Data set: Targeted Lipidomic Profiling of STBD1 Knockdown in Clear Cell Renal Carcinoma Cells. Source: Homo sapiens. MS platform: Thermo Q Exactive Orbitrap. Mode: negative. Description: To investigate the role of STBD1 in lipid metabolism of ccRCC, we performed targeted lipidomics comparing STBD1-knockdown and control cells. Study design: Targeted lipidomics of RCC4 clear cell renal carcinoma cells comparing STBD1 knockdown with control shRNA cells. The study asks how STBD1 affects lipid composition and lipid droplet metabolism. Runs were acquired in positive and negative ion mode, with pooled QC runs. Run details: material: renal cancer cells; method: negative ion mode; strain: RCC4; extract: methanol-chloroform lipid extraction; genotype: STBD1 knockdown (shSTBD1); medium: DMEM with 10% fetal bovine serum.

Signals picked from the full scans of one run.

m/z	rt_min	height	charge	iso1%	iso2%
254.9264	5.61	5.8e4	-	-	-
386.8623	5.61	4.5e4	-	-	-
436.8770	5.61	4.4e4	-	-	-
572.8522	5.61	4.2e4	-	-	-
225.8970	5.61	3.7e4	-	-	-
294.9528	5.61	3.5e4	-	-	-
248.9862	5.61	2.8e4	-	-	-
204.9399	5.61	2.6e4	-	-	-
526.8504	5.61	2.5e4	-	-	-
433.8748	5.61	2.5e4	-	-	-
598.8544	5.61	2.5e4	-	-	-
326.9035	5.61	2.5e4	-	-	-
232.9145	5.61	2.4e4	-	-	-
444.8913	5.61	2.3e4	-	-	-
575.8636	5.61	2.3e4	-	-	-
714.8435	5.61	2.3e4	-	-	-
708.8270	5.61	2.1e4	-	-	-
255.1966	5.61	2.0e4	-	-	-
786.8438	5.61	2.0e4	-	-	-
522.8369	5.61	1.9e4	-	-	-
338.1976	5.61	1.9e4	-	-	-
767.4868	5.61	1.9e4	-	-	-
401.9257	5.61	1.9e4	-	-	-
316.8970	5.61	1.9e4	-	-	-
229.1079	5.61	1.9e4	-	-	-
400.9092	5.61	1.8e4	-	-	-
212.9104	5.61	1.8e4	-	-	-
429.8600	5.61	1.8e4	-	-	-
712.8382	5.61	1.8e4	-	-	-
227.1649	5.61	1.8e4	-	-	-
563.8334	5.61	1.7e4	-	-	-
297.2073	5.61	1.7e4	-	-	-
466.8738	5.61	1.6e4	-	-	-
370.8865	5.61	1.6e4	-	-	-
250.9815	5.61	1.6e4	-	-	-
364.8779	5.61	1.5e4	-	-	-
368.8895	5.64	5.1e4	-	-	-
504.8649	5.64	4.4e4	-	-	-
339.2331	5.64	2.6e4	-	-	-
283.1705	5.64	2.3e4	-	-	-
326.2209	5.64	2.1e4	-	-	-
568.8397	5.64	2.0e4	1	57	-
344.1357	5.64	1.7e4	-	-	-
636.8269	5.64	1.7e4	-	-	-
666.8421	5.64	1.6e4	-	-	-
608.3937	5.67	2.3e4	-	-	-
321.2801	5.67	1.9e4	-	-	-
409.2054	5.69	1.1e5	1	25	-
438.2082	5.69	5.1e4	-	-	-
454.2032	5.69	5.1e4	-	-	-
1149.6909	5.72	4.5e4	1	54	-
935.5058	5.72	4.0e4	1	70	-
1003.4932	5.72	2.3e4	1	70	-
609.4002	5.72	2.0e4	-	-	-
717.5194	5.75	2.4e4	-	-	-
248.9845	5.75	2.3e4	-	-	-
913.5837	5.80	5.1e4	1	57	-
205.8393	5.80	1.6e4	-	-	-
915.5996	5.83	1.9e5	1	56	21
951.5761	5.83	1.5e5	1	62	49
817.5033	5.83	1.4e5	1	52	-
961.6046	5.83	1.0e5	1	70	26
619.3100	5.83	3.9e4	1	44	-
978.5944	5.83	3.4e4	1	68	-
885.4906	5.83	1.9e4	1	72	-
505.3328	5.85	1.1e5	1	41	-
495.3040	5.85	1.9e4	-	-	-
423.3275	5.94	1.5e4	-	-	-
1340.7702	5.99	2.0e4	-	-	-
805.5039	6.04	4.3e4	1	56	16
843.5188	6.09	6.5e4	1	58	-
743.4874	6.09	3.3e4	1	35	-
1137.6901	6.09	2.9e4	1	54	-
520.3774	6.09	2.4e4	-	-	-
226.9625	6.12	1.9e4	-	-	-
905.5191	6.15	2.3e4	-	-	-
459.3273	6.18	4.6e4	1	38	-
841.5031	6.18	1.6e4	-	-	-
495.3041	6.20	2.4e4	-	-	-
888.5588	6.23	1.5e4	-	-	-
769.5030	6.25	8.8e4	1	56	13
820.5718	6.25	7.7e4	1	52	21
896.5459	6.28	2.0e4	-	-	-
534.4325	6.31	1.9e4	-	-	-
255.8221	6.31	1.7e4	-	-	-
927.5372	6.31	1.5e4	-	-	-
1370.7775	6.34	2.4e4	-	-	-
846.5855	6.34	1.8e4	1	54	-
855.5040	6.36	5.3e4	1	55	-
870.5381	6.39	2.8e4	1	32	-
861.4905	6.42	6.1e4	1	46	-
929.4774	6.42	2.7e4	-	-	-
997.4634	6.42	2.4e4	-	-	-
693.4716	6.42	2.3e4	-	-	-
949.5076	6.47	3.5e4	-	-	-
213.0766	6.47	1.7e4	-	-	-
687.4037	6.49	2.7e4	-	-	-
367.9065	6.49	2.2e4	-	-	-
355.1584	6.52	1.9e4	-	-	-
432.8651	6.52	1.8e4	-	-	-
930.4820	6.52	1.7e4	-	-	-
1235.9914	6.55	5.1e4	-	-	-
1159.4540	6.55	3.3e4	1	77	-
204.8803	6.55	3.2e4	-	-	-
758.5332	6.55	3.1e4	-	-	-
1081.4372	6.55	3.0e4	-	-	-
872.5452	6.55	2.8e4	-	-	-
919.4415	6.55	2.7e4	-	-	-
1013.4509	6.55	2.3e4	-	-	-
787.4740	6.55	2.0e4	-	-	-
373.2232	6.55	2.0e4	-	-	-
335.8913	6.55	1.9e4	-	-	-
205.0058	6.55	1.7e4	-	-	-
719.4869	6.57	1.7e5	1	51	-
955.4929	6.57	1.7e5	-	-	-
1490.7602	6.57	1.4e5	1	62	28
1023.4804	6.57	1.0e5	1	68	22
877.4764	6.57	7.8e4	1	56	39
1091.4667	6.57	6.2e4	1	57	-
1040.6375	6.57	6.2e4	1	66	-
1558.7445	6.57	5.5e4	1	64	-
904.4956	6.57	3.2e4	-	-	-
949.4721	6.57	3.0e4	-	-	-
939.4739	6.57	2.5e4	-	-	-
756.5178	6.57	2.5e4	-	-	-
1017.4610	6.57	2.5e4	-	-	-
738.5073	6.57	2.0e4	-	-	-
780.5185	6.57	1.9e4	-	-	-
421.2268	6.57	1.9e4	-	-	-
945.4632	6.60	3.3e4	-	-	-
296.8904	6.60	2.0e4	-	-	-
1085.4500	6.63	2.6e4	-	-	-
487.3220	6.63	2.2e4	-	-	-
313.2022	6.63	2.1e4	-	-	-
225.1491	6.63	1.7e4	-	-	-
987.4285	6.63	1.5e4	-	-	-
1014.4538	6.63	1.5e4	-	-	-
956.4963	6.65	8.5e4	-	-	-
918.4353	6.65	3.6e4	-	-	-
1227.4427	6.65	2.9e4	-	-	-
333.9382	6.65	2.3e4	-	-	-
950.4759	6.65	1.9e4	-	-	-
844.5728	6.65	1.5e4	-	-	-
1287.6805	6.68	1.7e5	1	68	30
1355.6668	6.68	9.8e4	1	64	22
678.4717	6.68	5.9e4	1	48	-
1209.6653	6.68	5.7e4	-	-	-
1277.6523	6.68	3.8e4	1	62	-
1204.6165	6.68	3.6e4	-	-	-
946.4677	6.68	2.5e4	1	82	-
1423.6545	6.68	2.5e4	1	118	-
895.5475	6.68	2.4e4	-	-	-
644.8517	6.68	1.8e4	-	-	-
243.1236	6.68	1.8e4	-	-	-
493.2422	6.68	1.7e4	-	-	-
257.8191	6.68	1.5e4	-	-	-
409.3113	6.71	8.4e4	-	-	-
652.4559	6.71	6.2e4	1	34	-
655.4217	6.71	2.9e4	-	-	-
248.9865	6.71	2.7e4	-	-	-
863.5047	6.71	2.5e4	-	-	-
1234.1317	6.71	2.1e4	-	-	-
315.8337	6.71	1.5e4	-	-	-
390.9019	6.71	1.5e4	-	-	-
795.5177	6.73	1.6e5	1	49	-
507.3843	6.73	3.4e4	-	-	-
813.4913	6.73	2.8e4	-	-	-
845.5337	6.76	8.5e4	1	53	23
913.5209	6.76	1.9e4	-	-	-
764.5230	6.76	1.8e4	-	-	-
831.5048	6.76	1.7e4	-	-	-
568.8400	6.76	1.6e4	-	-	-
762.5087	6.76	1.5e4	-	-	-
1066.6527	6.79	1.0e5	1	46	-
446.3768	6.79	4.9e4	-	-	-
572.8521	6.79	2.2e4	-	-	-
881.5186	6.82	1.9e5	1	52	-
590.4194	6.82	2.3e4	-	-	-
444.8913	6.82	2.1e4	-	-	-
640.8399	6.82	2.0e4	-	-	-
1468.4197	6.82	2.0e4	-	-	-
239.1648	6.82	1.6e4	-	-	-
787.5222	6.84	1.5e5	1	60	13
855.5090	6.84	1.0e5	1	35	-
734.4760	6.84	4.8e4	1	43	-
659.5134	6.84	4.6e4	1	40	-
923.4971	6.84	4.3e4	1	62	-
991.4838	6.84	3.7e4	-	-	-
709.5058	6.84	3.5e4	1	26	-
777.4932	6.84	2.5e4	-	-	-
845.4813	6.84	2.0e4	-	-	-
1059.4730	6.84	1.9e4	-	-	-
1177.7204	6.84	1.9e4	-	-	-
564.4037	6.87	1.7e5	1	31	-
878.5848	6.87	1.3e5	1	56	-
889.5210	6.87	8.0e4	1	49	19
946.5724	6.87	3.1e4	-	-	-
957.5071	6.87	3.0e4	1	68	-
532.8662	6.87	1.8e4	-	-	-
820.5698	6.90	2.0e4	-	-	-
782.5335	6.90	1.8e4	-	-	-
300.9023	6.90	1.7e4	-	-	-
975.5222	6.92	7.0e4	1	44	-
1043.5100	6.92	3.2e4	1	51	-
1424.7878	6.95	6.6e4	1	76	-
794.5539	6.95	1.8e4	-	-	-
807.5026	6.98	2.0e5	1	44	13
875.4932	6.98	2.7e4	-	-	-
790.4855	7.00	2.1e5	1	35	11
858.4731	7.00	1.1e5	1	42	-
926.4604	7.00	6.3e4	1	47	-
780.4559	7.00	3.8e4	-	-	-
994.4474	7.00	3.4e4	-	-	-
848.4443	7.00	2.8e4	-	-	-
916.4323	7.00	2.6e4	-	-	-
1062.4355	7.00	1.9e4	-	-	-
275.8795	7.00	1.8e4	-	-	-
267.8480	7.00	1.7e4	-	-	-
1007.4662	7.00	1.6e4	-	-	-
881.5248	7.03	1.4e5	1	41	-
685.5291	7.03	5.7e4	1	67	-
1017.4999	7.03	4.8e4	-	-	-
735.5227	7.03	4.6e4	-	-	-
712.4693	7.03	3.3e4	1	57	-
871.4953	7.03	3.1e4	1	40	-
662.4763	7.03	2.7e4	-	-	-
840.5076	7.03	2.4e4	-	-	-
430.9266	7.03	1.9e4	-	-	-
471.3328	7.03	1.8e4	-	-	-
279.8566	7.03	1.8e4	-	-	-
810.5315	7.03	1.5e4	-	-	-
231.8709	7.03	1.5e4	-	-	-
543.4381	7.06	1.8e5	1	48	-
904.6005	7.06	1.4e5	1	70	-
848.5455	7.06	1.3e5	1	41	17
640.4248	7.06	1.1e5	1	55	-
1221.7074	7.06	8.8e4	1	71	-
519.4196	7.06	8.6e4	-	-	-
411.2209	7.06	7.1e4	-	-	-
560.3683	7.06	6.5e4	1	46	89
949.5126	7.06	6.3e4	1	47	-
594.4354	7.06	5.2e4	-	-	-
806.4980	7.06	4.2e4	-	-	-
482.2340	7.06	3.7e4	-	-	-
1289.6962	7.06	3.1e4	-	-	-
972.5876	7.06	2.7e4	-	-	-
1085.4875	7.06	2.6e4	-	-	-
226.9624	7.06	2.3e4	-	-	-
498.9141	7.06	2.0e4	-	-	-
341.2697	7.06	1.7e4	-	-	-
485.3484	7.06	1.7e4	-	-	-
269.1552	7.06	1.6e4	-	-	-
600.8537	7.06	1.6e4	-	-	-
285.9087	7.06	1.6e4	-	-	-
898.5602	7.09	5.2e4	1	66	-
437.2362	7.09	3.9e4	-	-	-
210.9492	7.09	2.8e4	-	-	-
327.2176	7.09	2.0e4	-	-	-
221.0243	7.09	1.9e4	-	-	-
378.1535	7.09	1.8e4	-	-	-
925.5065	7.11	1.2e5	1	54	26
901.5065	7.11	6.2e4	1	63	-
993.4938	7.11	5.7e4	-	-	-
969.4979	7.11	4.2e4	1	51	-
733.5024	7.11	3.6e4	-	-	-
839.5058	7.11	3.4e4	-	-	-
760.5502	7.11	3.3e4	-	-	-
1037.4830	7.11	2.3e4	-	-	-
754.5019	7.11	2.2e4	-	-	-
269.1758	7.11	2.1e4	-	-	-
871.5447	7.11	2.1e4	-	-	-
243.1237	7.11	2.0e4	-	-	-
832.5136	7.14	1.2e5	-	-	-
1368.8016	7.14	3.2e4	-	-	-
865.5207	7.14	2.4e4	-	-	-
854.4956	7.14	2.3e4	-	-	-
952.4754	7.17	4.1e4	-	-	-
758.5402	7.17	2.9e4	-	-	-
924.5766	7.17	2.7e4	-	-	-
1147.4575	7.17	2.7e4	-	-	-
1003.4922	7.17	2.1e4	-	-	-
499.3642	7.17	1.9e4	-	-	-
907.4941	7.17	1.9e4	-	-	-
794.5051	7.17	1.9e4	-	-	-
1087.4959	7.19	1.9e5	1	47	-
816.5010	7.19	1.4e5	1	49	11
1155.4821	7.19	1.1e5	1	59	-
941.4928	7.19	9.4e4	1	67	48
1223.4708	7.19	7.0e4	1	49	-
1013.4906	7.19	4.6e4	-	-	-
221.8421	7.19	4.5e4	-	-	-
918.5471	7.19	4.4e4	1	41	-
968.5083	7.19	3.7e4	-	-	-
866.5190	7.19	3.6e4	-	-	-
1291.4585	7.19	3.3e4	-	-	-
201.1491	7.19	3.0e4	-	-	-
204.9399	7.19	2.5e4	-	-	-
983.4620	7.19	1.9e4	-	-	-
257.2122	7.19	1.7e4	-	-	-
575.8636	7.19	1.5e4	-	-	-
798.5314	7.22	1.9e5	1	48	-
884.4917	7.22	8.2e4	1	40	-
1009.4797	7.22	6.9e4	1	65	43
1131.1273	7.22	6.5e4	-	-	-
732.4820	7.22	6.2e4	-	-	-
693.4704	7.22	5.3e4	-	-	-
657.4978	7.22	5.3e4	1	49	-
1077.4658	7.22	4.7e4	-	-	-
1081.4787	7.22	4.6e4	-	-	-
1145.4544	7.22	3.8e4	-	-	-
836.5446	7.22	3.7e4	1	58	-
1149.4664	7.22	2.8e4	-	-	-
1129.6741	7.22	2.5e4	-	-	-
227.0923	7.22	2.4e4	-	-	-
225.1129	7.22	1.9e4	-	-	-
230.9555	7.22	1.6e4	-	-	-
759.5189	7.25	1.3e5	1	40	-
552.4636	7.25	1.1e5	-	-	-
542.4348	7.25	9.5e4	-	-	-
670.5271	7.25	6.4e4	-	-	-
1165.7197	7.25	3.7e4	-	-	-
688.4922	7.25	2.3e4	-	-	-
508.8762	7.25	2.3e4	-	-	-
942.4483	7.25	2.2e4	-	-	-
1020.4635	7.25	2.0e4	-	-	-
740.4844	7.25	1.6e4	-	-	-
784.5192	7.27	1.6e5	1	31	14
797.5340	7.27	1.3e5	-	-	-
830.5098	7.27	1.0e5	1	59	-
977.5376	7.27	8.4e4	1	51	-
709.5039	7.27	6.0e4	-	-	-
1045.5225	7.27	5.2e4	-	-	-
875.5638	7.27	4.5e4	-	-	-
228.1602	7.27	2.3e4	-	-	-
219.0871	7.27	1.8e4	-	-	-
231.9172	7.27	1.6e4	-	-	-
469.9132	7.27	1.5e4	-	-	-
789.5378	7.30	7.4e4	1	44	-
760.4910	7.33	7.0e4	1	60	-
1119.7132	7.33	6.1e4	-	-	-
880.6010	7.33	4.1e4	-	-	-
875.4185	7.33	3.3e4	-	-	-
782.4981	7.33	2.4e4	-	-	-
865.5207	7.33	2.2e4	-	-	-
464.8787	7.33	2.0e4	-	-	-
942.5460	7.33	2.0e4	-	-	-
718.8554	7.33	1.9e4	-	-	-
1265.9810	7.33	1.7e4	-	-	-
443.8657	7.33	1.6e4	-	-	-
269.1758	7.33	1.5e4	-	-	-
285.9086	7.33	1.5e4	-	-	-
719.4870	7.36	9.0e4	1	49	-
874.5604	7.36	7.3e4	-	-	-
877.4180	7.36	3.2e4	-	-	-
207.8363	7.36	1.7e4	-	-	-
301.1661	7.36	1.6e4	-	-	-
568.8408	7.36	1.5e4	-	-	-
927.5231	7.39	7.2e4	1	44	-
895.5342	7.39	4.5e4	-	-	-
995.5082	7.39	4.0e4	1	44	-
226.9623	7.39	1.7e4	-	-	-
660.4613	7.41	5.3e4	1	48	-
978.4917	7.41	4.9e4	-	-	-
843.5199	7.41	4.9e4	1	40	-
265.8507	7.41	2.8e4	-	-	-
777.5394	7.41	2.8e4	-	-	-
444.8911	7.41	2.0e4	-	-	-
900.4749	7.41	1.7e4	-	-	-
724.8725	7.41	1.7e4	-	-	-
769.5025	7.44	8.3e4	1	57	-
808.5135	7.44	8.2e4	-	-	-
296.8904	7.44	2.2e4	-	-	-
376.9037	7.44	2.2e4	-	-	-
810.5355	7.47	1.1e5	1	44	-
856.5253	7.47	8.4e4	-	-	-
747.5660	7.47	8.3e4	1	39	-
759.5408	7.47	7.3e4	-	-	-
219.8450	7.47	6.1e4	-	-	-
869.5294	7.47	5.8e4	1	49	-
673.5293	7.47	3.0e4	-	-	-
778.4662	7.47	2.3e4	-	-	-
758.5326	7.47	2.2e4	-	-	-
813.4909	7.47	2.2e4	-	-	-
257.8190	7.47	2.1e4	-	-	-
764.4993	7.47	2.1e4	1	70	-
878.5215	7.47	1.8e4	-	-	-
269.1550	7.47	1.8e4	-	-	-
1046.4801	7.47	1.7e4	-	-	-
267.8479	7.47	1.6e4	-	-	-
951.5223	7.49	1.2e5	1	65	-
745.5034	7.49	1.1e5	1	48	-
892.6002	7.49	9.3e4	-	-	-
889.5206	7.49	8.3e4	1	46	-
1019.5106	7.49	7.5e4	1	47	-
758.4981	7.49	7.2e4	-	-	-
983.6191	7.49	6.4e4	-	-	-
710.4764	7.49	5.3e4	-	-	-
1087.4968	7.49	4.7e4	-	-	-
1271.7496	7.49	3.4e4	1	66	-
1168.5005	7.49	3.4e4	-	-	-
